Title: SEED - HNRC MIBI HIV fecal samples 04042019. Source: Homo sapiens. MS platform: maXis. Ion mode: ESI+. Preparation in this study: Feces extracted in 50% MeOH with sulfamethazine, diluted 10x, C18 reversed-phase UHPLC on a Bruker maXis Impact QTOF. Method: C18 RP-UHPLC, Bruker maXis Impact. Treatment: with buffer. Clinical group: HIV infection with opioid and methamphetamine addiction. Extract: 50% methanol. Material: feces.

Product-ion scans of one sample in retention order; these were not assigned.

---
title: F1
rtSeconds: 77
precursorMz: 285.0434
masses: [110.045, 111.050, 112.061, 133.983, 142.017, 143.026, 144.034, 152.068, 176.005, 177.004, 178.000, 184.040, 201.003, 209.034, 234.032, 251.055, 252.060, 285.045]
heights: [68, 48, 66, 47, 400, 270, 415, 138, 1000, 77, 153, 146, 46, 78, 49, 85, 44, 206]

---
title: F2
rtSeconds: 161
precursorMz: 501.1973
masses: [175.003, 217.101, 243.129, 261.135, 281.072, 287.146, 305.157, 307.080, 308.086, 325.094, 331.172, 349.184, 351.104, 369.116, 370.117, 393.208, 394.215, 395.134, 413.148, 457.173, 483.193, 501.197]
heights: [23, 35, 22, 67, 50, 48, 53, 155, 25, 146, 28, 53, 94, 145, 21, 503, 87, 43, 69, 56, 20, 1000]

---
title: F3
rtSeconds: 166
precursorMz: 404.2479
masses: [84.083, 101.070, 102.054, 110.072, 112.087, 129.102, 136.074, 248.101, 320.107]
heights: [810, 478, 454, 380, 502, 1000, 415, 463, 502]

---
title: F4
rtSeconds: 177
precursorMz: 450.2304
masses: [84.081, 120.082, 129.102, 136.075, 186.125, 201.129, 211.069, 435.219, 450.231]
heights: [70, 59, 91, 110, 47, 47, 53, 46, 1000]

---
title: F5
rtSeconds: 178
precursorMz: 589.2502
masses: [129.101, 155.017, 263.063, 305.160, 307.085, 325.091, 349.180, 351.105, 369.120, 375.204, 393.210, 395.135, 413.147, 419.235, 437.235, 457.168, 481.261, 482.267, 483.186, 501.193, 558.017, 589.250]
heights: [53, 30, 27, 41, 89, 45, 38, 73, 70, 30, 56, 41, 44, 25, 25, 32, 214, 56, 30, 56, 25, 1000]

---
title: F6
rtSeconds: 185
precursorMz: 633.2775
masses: [84.082, 110.071, 116.068, 129.103, 136.076, 201.125, 229.153, 307.081, 349.184, 351.108, 369.112, 393.207, 395.128, 413.154, 481.263, 525.287, 526.281, 633.275]
heights: [43, 36, 33, 41, 59, 52, 43, 108, 50, 75, 54, 39, 38, 36, 78, 159, 40, 1000]

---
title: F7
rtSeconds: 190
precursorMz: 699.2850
masses: [110.071, 120.080, 129.104, 136.075, 280.125, 644.004, 679.303, 699.286]
heights: [43, 77, 37, 45, 33, 57, 124, 1000]

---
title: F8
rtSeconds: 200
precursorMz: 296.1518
masses: [86.095, 120.080, 149.025, 233.074, 278.105]
heights: [923, 885, 760, 1000, 827]

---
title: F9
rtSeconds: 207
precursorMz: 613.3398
masses: [84.082, 86.096, 102.058, 116.075, 120.080, 129.100, 132.101, 136.074, 145.097, 173.129, 182.082, 187.070, 200.135, 201.088, 215.146, 217.140, 226.118, 244.133, 313.181, 613.340]
heights: [41, 99, 59, 38, 46, 108, 62, 71, 33, 60, 37, 43, 32, 45, 36, 46, 39, 34, 35, 1000]

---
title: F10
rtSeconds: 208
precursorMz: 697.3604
masses: [86.096, 120.081, 157.061, 186.123, 229.118, 297.154, 697.363]
heights: [85, 65, 42, 54, 49, 47, 1000]

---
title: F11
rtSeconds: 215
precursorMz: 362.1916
masses: [86.100, 89.060, 129.102, 133.085, 144.080, 177.114, 187.035, 189.042, 196.085, 233.069, 362.189]
heights: [192, 762, 301, 377, 281, 253, 208, 198, 198, 210, 1000]

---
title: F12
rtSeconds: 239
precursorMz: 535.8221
masses: [80.055, 87.044, 89.060, 90.064, 102.068, 122.064, 124.081, 131.071, 133.086, 134.090, 144.078, 146.095, 155.100, 166.091, 175.097, 177.113, 178.116, 188.104, 221.140, 265.165, 375.201, 479.249]
heights: [43, 58, 753, 35, 86, 34, 88, 68, 1000, 74, 298, 38, 37, 184, 33, 519, 62, 83, 134, 32, 33, 32]

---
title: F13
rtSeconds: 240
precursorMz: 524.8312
masses: [73.030, 80.054, 87.045, 89.060, 90.064, 102.068, 111.074, 124.081, 131.071, 133.086, 134.088, 144.078, 146.095, 155.099, 166.090, 175.097, 177.113, 178.118, 221.140, 287.147, 479.245, 523.278]
heights: [46, 57, 90, 831, 46, 135, 26, 131, 56, 1000, 62, 178, 42, 89, 63, 29, 441, 27, 130, 28, 23, 29]

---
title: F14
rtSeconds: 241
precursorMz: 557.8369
masses: [87.045, 89.060, 90.064, 102.068, 124.081, 131.071, 133.087, 134.090, 144.078, 146.095, 155.100, 166.091, 175.098, 177.113, 178.117, 188.105, 210.118, 221.141, 265.167, 309.193, 375.203, 435.224]
heights: [51, 617, 31, 89, 63, 40, 1000, 80, 340, 32, 73, 242, 55, 560, 44, 117, 41, 197, 44, 30, 30, 30]

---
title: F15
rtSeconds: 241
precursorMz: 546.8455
masses: [73.030, 80.055, 87.044, 89.060, 90.064, 102.068, 111.074, 117.092, 124.082, 131.071, 133.087, 134.090, 144.078, 146.095, 155.100, 166.091, 175.098, 177.113, 178.118, 221.141, 265.167, 479.253]
heights: [49, 62, 69, 659, 34, 141, 22, 24, 114, 52, 1000, 55, 148, 56, 79, 74, 44, 477, 34, 100, 24, 21]

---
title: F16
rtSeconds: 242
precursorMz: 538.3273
masses: [73.029, 80.055, 87.045, 89.060, 90.064, 102.068, 103.071, 111.073, 117.093, 124.081, 131.071, 133.087, 134.090, 144.077, 146.095, 155.099, 175.098, 177.114, 178.116, 221.139, 265.167, 535.298]
heights: [137, 146, 124, 802, 28, 317, 21, 31, 46, 302, 51, 1000, 70, 47, 72, 109, 39, 360, 22, 42, 21, 26]

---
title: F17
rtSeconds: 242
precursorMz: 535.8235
masses: [73.029, 80.055, 87.045, 89.060, 90.064, 102.068, 111.074, 113.062, 117.090, 124.081, 129.104, 131.071, 133.087, 134.091, 144.077, 146.095, 155.100, 159.102, 175.098, 177.113, 178.116, 221.139]
heights: [128, 166, 129, 787, 31, 432, 31, 25, 22, 250, 29, 55, 1000, 54, 50, 94, 88, 24, 27, 265, 27, 36]

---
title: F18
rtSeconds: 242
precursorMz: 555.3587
masses: [80.055, 87.044, 89.060, 90.064, 102.068, 124.082, 131.072, 133.087, 134.090, 144.078, 146.095, 155.101, 166.091, 175.098, 177.114, 178.117, 188.104, 199.126, 210.117, 221.141, 265.168, 551.309]
heights: [43, 56, 688, 36, 92, 71, 49, 1000, 63, 344, 40, 65, 210, 37, 523, 47, 81, 32, 34, 151, 38, 31]

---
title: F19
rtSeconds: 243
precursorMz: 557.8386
masses: [80.056, 87.045, 89.060, 90.064, 102.069, 117.093, 124.082, 131.072, 133.087, 134.091, 144.078, 146.095, 155.100, 166.091, 177.114, 188.105, 199.096, 199.129, 210.117, 221.141, 265.168, 391.198]
heights: [37, 64, 809, 33, 100, 32, 91, 74, 1000, 79, 305, 53, 70, 220, 493, 80, 49, 34, 43, 148, 59, 33]

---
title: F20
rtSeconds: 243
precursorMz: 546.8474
masses: [73.031, 80.055, 87.045, 89.060, 90.064, 102.068, 111.074, 122.064, 124.082, 131.073, 133.087, 134.090, 144.078, 146.097, 155.101, 166.092, 177.114, 178.116, 221.141, 265.169, 393.214, 419.229]
heights: [28, 42, 80, 656, 36, 122, 24, 27, 149, 44, 1000, 69, 106, 43, 46, 58, 372, 27, 97, 27, 23, 25]

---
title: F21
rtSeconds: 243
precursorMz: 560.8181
masses: [73.030, 80.055, 87.045, 89.060, 90.064, 102.068, 124.082, 131.071, 133.087, 134.091, 144.077, 146.096, 155.101, 166.092, 175.098, 177.114, 178.119, 188.104, 221.140, 265.166, 557.808, 560.817]
heights: [59, 89, 72, 502, 39, 160, 139, 33, 701, 53, 55, 46, 67, 40, 21, 228, 23, 22, 42, 22, 23, 1000]

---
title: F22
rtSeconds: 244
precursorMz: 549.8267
masses: [73.030, 80.056, 86.097, 87.046, 89.060, 102.068, 117.092, 120.083, 124.082, 129.104, 131.071, 133.087, 134.089, 144.077, 146.097, 155.100, 166.092, 177.114, 178.117, 221.140, 531.338, 532.271]
heights: [76, 121, 72, 110, 566, 143, 61, 84, 92, 119, 59, 1000, 90, 154, 55, 108, 99, 478, 53, 144, 86, 58]

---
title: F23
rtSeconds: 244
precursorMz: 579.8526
masses: [80.055, 87.045, 89.061, 90.064, 102.069, 122.065, 124.082, 131.071, 133.087, 134.091, 144.079, 146.095, 155.101, 166.092, 175.099, 177.114, 178.117, 188.105, 210.118, 221.141, 265.168, 331.176]
heights: [36, 73, 714, 32, 90, 30, 73, 52, 1000, 79, 368, 46, 57, 186, 35, 594, 46, 109, 47, 149, 44, 36]

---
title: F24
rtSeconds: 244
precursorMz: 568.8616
masses: [73.029, 80.056, 87.045, 89.060, 90.065, 102.068, 122.065, 124.082, 131.072, 133.087, 134.090, 144.078, 146.095, 155.101, 166.092, 175.099, 177.114, 178.117, 188.105, 199.127, 221.140, 265.168]
heights: [27, 41, 90, 625, 33, 124, 31, 148, 33, 1000, 60, 183, 57, 73, 78, 25, 423, 27, 23, 26, 91, 23]

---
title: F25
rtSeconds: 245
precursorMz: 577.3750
masses: [80.055, 87.045, 89.061, 102.069, 117.093, 122.065, 124.082, 131.071, 133.087, 134.090, 144.079, 146.096, 155.100, 166.092, 175.098, 177.114, 178.118, 188.105, 199.127, 210.117, 221.142, 265.169]
heights: [36, 65, 780, 85, 36, 48, 107, 75, 1000, 57, 437, 36, 94, 195, 41, 590, 54, 92, 45, 37, 182, 58]

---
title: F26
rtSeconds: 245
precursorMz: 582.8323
masses: [89.061, 102.069, 122.064, 124.082, 131.071, 133.087, 134.091, 144.079, 166.092, 177.114, 178.117, 188.106, 210.119, 221.140, 309.194, 313.110, 579.820, 582.832]
heights: [115, 17, 11, 12, 12, 203, 14, 89, 48, 105, 13, 19, 12, 27, 10, 13, 25, 1000]

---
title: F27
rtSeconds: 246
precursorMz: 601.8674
masses: [80.055, 87.046, 89.061, 102.069, 117.092, 122.067, 124.083, 131.073, 133.088, 134.091, 144.079, 155.101, 166.092, 175.099, 177.114, 178.118, 188.106, 199.128, 210.119, 221.142, 265.169, 287.153]
heights: [38, 47, 616, 66, 43, 31, 71, 60, 1000, 67, 367, 63, 267, 37, 552, 46, 101, 40, 44, 191, 59, 32]

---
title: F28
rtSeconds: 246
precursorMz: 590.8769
masses: [80.056, 87.045, 89.061, 102.069, 124.082, 131.072, 133.088, 134.091, 144.080, 146.096, 155.101, 166.092, 175.098, 177.114, 199.128, 221.141, 343.171, 344.177, 345.183, 468.257, 469.262, 470.268]
heights: [46, 73, 744, 111, 122, 50, 1000, 77, 138, 79, 123, 76, 43, 507, 49, 120, 503, 582, 125, 199, 118, 47]

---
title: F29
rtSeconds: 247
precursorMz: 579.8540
masses: [73.030, 80.055, 87.045, 89.061, 90.064, 102.069, 111.075, 117.093, 124.083, 131.071, 133.087, 134.092, 144.080, 146.096, 155.101, 166.092, 168.109, 175.099, 177.115, 199.129, 221.141]
heights: [109, 125, 117, 811, 31, 276, 49, 56, 240, 49, 1000, 43, 48, 114, 131, 40, 22, 45, 321, 27, 64]

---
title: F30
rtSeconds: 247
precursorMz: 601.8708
masses: [87.046, 89.061, 90.066, 102.069, 117.094, 122.067, 124.083, 131.073, 133.088, 134.091, 144.080, 155.102, 166.093, 175.099, 177.115, 178.119, 188.106, 199.130, 210.122, 221.142, 265.170, 331.180]
heights: [61, 719, 32, 117, 51, 38, 95, 84, 1000, 88, 340, 64, 233, 39, 579, 53, 113, 44, 46, 167, 52, 32]

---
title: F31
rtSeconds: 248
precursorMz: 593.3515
masses: [89.061, 133.089, 144.079, 177.116, 343.173, 344.180, 345.183, 346.186, 468.259, 469.266, 470.270, 591.329, 593.346]
heights: [61, 96, 20, 46, 515, 1000, 235, 31, 194, 204, 81, 23, 414]

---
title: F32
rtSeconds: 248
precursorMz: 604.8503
masses: [73.030, 80.056, 87.046, 89.061, 90.065, 102.069, 124.083, 131.073, 133.088, 134.093, 144.079, 146.096, 155.101, 166.093, 175.100, 177.116, 188.107, 210.120, 221.143, 601.338, 601.839, 604.850]
heights: [21, 29, 19, 201, 14, 49, 57, 15, 401, 24, 110, 23, 19, 60, 16, 162, 21, 14, 64, 17, 21, 1000]

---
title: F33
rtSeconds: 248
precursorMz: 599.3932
masses: [89.061, 102.069, 124.082, 133.088, 144.079, 166.092, 177.115, 221.144, 345.187, 346.191, 347.191, 470.275, 471.278, 472.281, 473.284, 595.359, 596.364, 597.366]
heights: [155, 24, 34, 221, 32, 57, 76, 30, 234, 312, 46, 269, 801, 193, 33, 27, 1000, 358]

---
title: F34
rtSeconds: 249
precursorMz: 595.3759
masses: [126.097, 166.094, 180.110, 343.181, 344.188, 345.197, 346.200, 469.278, 470.286, 471.290, 472.292, 593.359, 595.376]
heights: [27, 47, 24, 46, 125, 590, 133, 20, 1000, 312, 44, 35, 686]

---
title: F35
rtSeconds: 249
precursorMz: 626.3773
masses: [89.063, 133.091, 134.095, 144.083, 166.098, 177.120, 188.112, 210.125, 221.148, 265.176, 344.186, 468.269, 469.274, 470.287, 541.034, 593.361, 594.362, 623.060, 623.367, 623.866, 624.063, 626.377]
heights: [89, 134, 11, 95, 45, 72, 29, 10, 23, 11, 23, 68, 23, 10, 18, 49, 17, 163, 26, 14, 47, 1000]

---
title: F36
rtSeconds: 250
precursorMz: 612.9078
masses: [87.048, 89.063, 102.072, 124.086, 133.091, 144.084, 148.080, 155.106, 166.096, 177.120, 190.092, 202.092, 221.147, 315.181, 327.183, 367.180, 383.147, 470.286, 492.270, 508.234, 595.374, 596.378]
heights: [110, 657, 129, 127, 1000, 187, 134, 149, 109, 387, 264, 406, 120, 193, 209, 177, 87, 136, 794, 104, 225, 80]

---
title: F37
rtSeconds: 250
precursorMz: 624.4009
masses: [89.064, 133.091, 177.120, 393.990, 476.015, 478.012, 540.030, 558.043, 622.057]
heights: [38, 65, 27, 27, 26, 37, 110, 35, 1000]

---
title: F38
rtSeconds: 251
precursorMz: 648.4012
masses: [89.065, 122.070, 131.078, 133.094, 134.097, 144.086, 166.099, 177.123, 178.127, 188.114, 199.106, 210.130, 221.152, 232.144, 265.179, 331.192, 375.222, 567.328, 645.390, 645.889, 646.397, 648.401]
heights: [73, 6, 5, 119, 8, 79, 53, 79, 7, 24, 7, 10, 19, 8, 7, 5, 6, 5, 19, 13, 5, 1000]

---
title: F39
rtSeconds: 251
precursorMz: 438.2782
masses: [89.065, 102.073, 124.088, 133.093, 144.086, 166.101, 174.083, 177.122, 188.112, 189.054, 196.097, 221.152, 233.084, 277.112, 435.244]
heights: [880, 132, 98, 1000, 254, 147, 197, 552, 107, 217, 117, 199, 257, 121, 98]

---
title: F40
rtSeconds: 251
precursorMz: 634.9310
masses: [80.059, 87.049, 89.065, 102.074, 124.089, 129.111, 131.078, 133.094, 144.086, 146.104, 155.108, 166.100, 175.107, 177.123, 188.114, 221.152, 265.178, 383.152, 401.165, 508.245, 509.246, 633.335]
heights: [62, 72, 626, 95, 112, 46, 57, 1000, 188, 63, 86, 123, 65, 538, 45, 84, 38, 85, 31, 118, 31, 67]

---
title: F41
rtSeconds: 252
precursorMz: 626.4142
masses: [73.033, 80.058, 87.047, 89.065, 102.073, 124.088, 133.094, 134.098, 146.102, 155.109, 177.123, 394.992, 457.011, 477.022, 478.019, 479.020, 540.042, 541.039, 559.048, 622.068, 623.070, 624.072]
heights: [40, 22, 22, 193, 86, 75, 261, 30, 28, 38, 78, 21, 23, 25, 23, 32, 37, 125, 30, 41, 1000, 250]

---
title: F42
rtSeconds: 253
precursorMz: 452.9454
masses: [89.063, 133.091, 144.082, 152.064, 166.096, 177.119, 188.110, 189.050, 196.093, 221.147, 233.077, 375.213, 437.255]
heights: [933, 1000, 436, 105, 224, 723, 107, 111, 226, 208, 173, 106, 105]

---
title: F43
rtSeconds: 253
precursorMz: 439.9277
masses: [73.031, 80.057, 87.047, 89.063, 90.068, 97.066, 102.071, 124.084, 133.091, 134.094, 144.083, 146.100, 159.103, 166.096, 177.117, 178.119, 233.075, 349.202, 393.220, 437.251, 438.259]
heights: [229, 178, 141, 989, 59, 55, 407, 98, 1000, 67, 114, 154, 48, 60, 506, 51, 60, 64, 92, 142, 55]

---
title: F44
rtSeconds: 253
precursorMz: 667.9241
masses: [87.047, 89.062, 102.070, 124.084, 129.109, 131.077, 133.091, 134.095, 144.083, 146.100, 155.105, 166.096, 175.101, 177.119, 178.121, 188.110, 199.133, 210.122, 221.146, 232.139, 265.172, 309.203]
heights: [93, 622, 93, 51, 43, 60, 1000, 77, 392, 49, 89, 221, 46, 526, 66, 97, 73, 47, 149, 58, 42, 35]

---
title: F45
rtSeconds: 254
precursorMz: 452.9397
masses: [73.031, 89.062, 102.069, 124.083, 133.089, 144.080, 166.093, 177.116, 189.048, 199.100, 221.145, 233.076, 284.142, 287.150, 349.191, 393.218, 432.346, 450.312]
heights: [162, 818, 126, 176, 1000, 203, 82, 412, 83, 86, 134, 69, 72, 78, 71, 68, 117, 69]

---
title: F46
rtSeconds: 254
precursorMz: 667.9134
masses: [73.031, 80.058, 86.100, 87.045, 89.061, 102.070, 120.084, 124.084, 129.105, 133.088, 134.092, 144.080, 146.098, 155.102, 166.094, 175.101, 177.116, 188.108, 203.129, 221.143, 265.171, 622.046]
heights: [67, 61, 62, 89, 526, 112, 36, 107, 57, 1000, 42, 127, 61, 64, 164, 80, 279, 46, 33, 116, 34, 39]

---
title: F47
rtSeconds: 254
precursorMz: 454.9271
masses: [73.030, 80.056, 87.046, 89.038, 89.062, 90.066, 102.070, 124.083, 129.103, 131.073, 133.089, 134.091, 144.079, 146.095, 166.091, 168.113, 177.116, 221.145, 331.179, 349.191, 437.238, 454.925]
heights: [160, 169, 155, 40, 1000, 78, 189, 325, 46, 40, 957, 84, 115, 58, 63, 69, 224, 106, 74, 133, 78, 141]

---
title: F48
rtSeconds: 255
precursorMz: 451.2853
masses: [128.073, 161.136, 255.217, 273.227, 430.342, 431.345, 432.348]
heights: [149, 38, 21, 34, 1000, 465, 68]

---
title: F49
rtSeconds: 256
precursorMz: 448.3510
masses: [128.073, 161.136, 255.216, 273.226, 430.340, 431.343, 432.347]
heights: [189, 38, 30, 35, 1000, 347, 48]

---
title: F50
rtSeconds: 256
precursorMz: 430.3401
masses: [100.077, 121.103, 128.073, 129.077, 140.110, 147.119, 156.104, 158.121, 159.120, 161.136, 162.139, 164.112, 178.125, 215.183, 255.215, 273.227, 274.231, 383.301, 412.329, 413.332, 430.340]
heights: [33, 6, 141, 9, 18, 11, 13, 8, 8, 37, 7, 5, 5, 6, 32, 44, 7, 9, 16, 9, 1000]

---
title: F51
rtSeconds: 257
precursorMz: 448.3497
masses: [100.076, 128.072, 161.135, 255.216, 273.226, 428.322, 430.338, 431.342, 432.345]
heights: [22, 183, 43, 35, 55, 30, 1000, 345, 55]

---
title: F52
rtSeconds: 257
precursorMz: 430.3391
masses: [100.077, 128.073, 130.088, 135.118, 140.109, 149.135, 156.104, 158.119, 159.118, 161.135, 162.139, 165.095, 173.135, 187.149, 255.216, 256.216, 273.227, 412.323, 413.333, 427.220, 428.230, 430.339]
heights: [44, 154, 12, 9, 30, 15, 10, 11, 13, 39, 19, 9, 9, 15, 35, 11, 34, 17, 13, 10, 20, 1000]

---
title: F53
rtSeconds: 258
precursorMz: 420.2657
masses: [89.061, 90.063, 91.054, 93.072, 103.058, 105.046, 119.049, 119.085, 121.066, 122.072, 133.090, 135.083, 136.079, 147.084, 165.093, 166.096, 177.112, 209.122]
heights: [117, 24, 49, 135, 31, 23, 20, 34, 1000, 82, 71, 30, 26, 40, 285, 44, 39, 40]

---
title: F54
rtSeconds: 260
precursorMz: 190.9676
masses: [75.021, 84.982, 107.053, 108.984, 110.983, 110.998, 122.959, 129.008, 135.046, 139.007, 141.005, 144.961, 146.960, 162.971, 172.960, 173.968, 174.957, 190.966]
heights: [28, 22, 25, 140, 40, 70, 28, 31, 35, 201, 43, 124, 83, 24, 1000, 57, 393, 34]

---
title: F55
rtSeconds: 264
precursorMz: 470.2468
masses: [84.081, 347.161, 454.341, 470.249]
heights: [80, 149, 70, 1000]

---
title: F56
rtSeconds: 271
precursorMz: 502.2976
masses: [129.101, 345.148, 382.271, 382.349, 383.351, 384.354, 467.209, 500.277, 502.296]
heights: [28, 39, 24, 1000, 348, 44, 39, 32, 545]

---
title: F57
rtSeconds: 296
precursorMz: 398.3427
masses: [98.096, 398.343]
heights: [8, 1000]

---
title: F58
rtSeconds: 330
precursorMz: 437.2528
masses: [128.953, 129.068, 155.069, 288.157, 435.251, 437.253]
heights: [52, 47, 42, 127, 71, 1000]

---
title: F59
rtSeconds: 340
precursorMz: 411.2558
masses: [91.057, 119.087, 133.102, 135.084, 147.116, 149.130, 161.971, 179.984, 209.180, 213.166, 233.201, 289.136, 290.144, 309.262, 310.268, 356.270, 373.276, 395.297, 411.255]
heights: [20, 164, 29, 37, 19, 23, 31, 38, 21, 20, 20, 32, 23, 37, 34, 29, 23, 39, 1000]

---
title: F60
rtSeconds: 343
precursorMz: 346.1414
masses: [136.923, 138.920, 154.934, 172.945, 225.156, 305.113, 323.124, 341.136]
heights: [1000, 53, 282, 103, 32, 69, 50, 41]

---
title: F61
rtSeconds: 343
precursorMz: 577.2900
masses: [142.941, 311.132, 312.134, 313.129]
heights: [189, 1000, 188, 35]

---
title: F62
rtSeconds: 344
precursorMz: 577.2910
masses: [133.088, 142.940, 259.208, 311.131, 312.134, 313.129]
heights: [26, 286, 29, 1000, 147, 57]

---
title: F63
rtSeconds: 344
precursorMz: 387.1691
masses: [136.923, 137.922, 138.921, 147.117, 154.934, 156.930, 172.945, 190.956, 225.157, 243.166, 272.838, 305.115, 306.113, 323.125, 324.129, 325.256, 341.136]
heights: [1000, 21, 45, 63, 305, 30, 102, 20, 24, 23, 30, 243, 20, 154, 38, 37, 114]
